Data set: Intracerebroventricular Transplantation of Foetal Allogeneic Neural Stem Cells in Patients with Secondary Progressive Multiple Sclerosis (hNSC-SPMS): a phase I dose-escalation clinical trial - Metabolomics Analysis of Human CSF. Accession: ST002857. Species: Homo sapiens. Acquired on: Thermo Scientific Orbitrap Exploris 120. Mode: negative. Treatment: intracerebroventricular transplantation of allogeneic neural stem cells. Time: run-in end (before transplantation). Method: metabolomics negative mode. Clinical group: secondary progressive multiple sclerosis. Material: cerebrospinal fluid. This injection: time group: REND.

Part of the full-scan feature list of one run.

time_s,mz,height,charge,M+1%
164,323.190,3.6e5,-,-
164,439.283,2.6e5,-,-
164,785.054,2.4e5,1,56
164,309.205,2.4e5,1,20
164,303.233,1.4e5,-,-
164,441.280,1.2e5,-,-
164,168.989,7.2e4,-,-
164,341.197,6.7e4,-,-
164,80.002,6.6e4,-,-
165,689.325,1.7e5,-,-
165,690.327,1.3e5,-,-
165,133.992,7.4e4,-,-
165,654.089,7.3e4,-,-
165,579.358,6.9e4,-,-
165,551.148,6.4e4,-,-
165,897.185,7.7e5,1,87
165,412.343,3.5e5,-,-
165,388.299,1.7e5,-,-
165,739.102,1.1e5,-,-
165,649.125,7.5e4,-,-
165,284.268,6.7e4,-,-
165,300.026,7.6e5,-,-
165,301.023,4.8e5,-,-
165,951.125,3.7e5,-,-
165,136.863,3.2e5,-,-
165,900.182,1.6e5,1,57
165,685.115,1.3e5,-,-
165,797.126,1.3e5,-,-
165,838.185,1.1e5,-,-
165,398.328,1.0e5,-,-
165,725.087,2.6e5,1,43
165,741.100,8.8e4,-,-
165,799.125,7.8e4,-,-
165,291.200,6.6e4,-,-
166,633.058,1.1e6,1,59
166,315.058,1.9e5,-,-
166,599.060,1.8e5,1,56
166,93.021,1.3e5,-,-
166,418.326,8.2e4,-,-
166,817.157,6.6e4,-,-
166,84.951,6.5e4,-,-
166,597.081,1.4e6,1,46
166,584.078,1.3e6,1,38
166,91.022,1.0e6,-,-
166,952.125,3.9e5,1,83
166,241.063,2.2e5,-,-
166,639.019,2.0e5,-,-
166,660.077,1.9e5,-,-
166,167.020,1.6e5,-,-
166,135.895,1.3e5,-,-
166,613.076,1.0e5,-,-
166,896.184,1.1e6,-,-
166,835.188,1.0e6,-,-
166,899.183,3.2e5,-,-
166,314.083,2.3e5,-,-
166,564.089,1.4e5,-,-
166,315.082,1.3e5,-,-
166,66.010,1.1e5,-,-
166,579.125,1.0e5,-,-
166,891.231,9.3e4,-,-
166,151.006,6.4e4,-,-
167,595.102,8.1e5,1,48
167,302.985,7.2e5,-,-
167,655.050,6.9e5,1,56
167,451.057,4.5e5,-,-
167,435.046,4.2e5,-,-
167,493.070,3.7e5,-,-
167,819.137,2.4e5,-,-
167,160.937,1.8e5,-,-
167,571.111,7.5e4,-,-
167,543.119,1.2e6,1,40
168,683.173,1.1e6,1,49
168,551.128,6.4e5,-,-
168,78.919,5.4e5,-,-
168,511.115,1.3e6,1,24
168,579.052,1.3e6,-,-
168,551.148,1.2e6,1,34
168,575.109,1.2e6,1,41
168,550.127,1.0e6,-,-
168,449.043,9.2e5,1,45
168,580.052,8.5e5,1,41
168,836.187,6.9e5,1,63
168,126.965,6.1e5,-,-
168,549.132,5.3e5,-,-
168,449.098,4.3e5,-,-
168,317.037,3.8e5,-,-
168,103.004,2.0e5,-,-
168,905.229,4.1e5,-,-
168,417.071,3.9e5,-,-
168,431.087,3.8e5,-,-
168,546.133,3.3e5,-,-
168,583.513,4.3e5,-,-
169,149.010,9.2e5,-,-
169,443.242,6.6e5,-,-
169,453.271,4.4e5,-,-
169,599.060,2.4e5,-,-
169,803.161,1.2e5,-,-
169,255.233,9.7e5,-,-
169,239.077,6.0e5,-,-
169,593.373,3.3e5,-,-
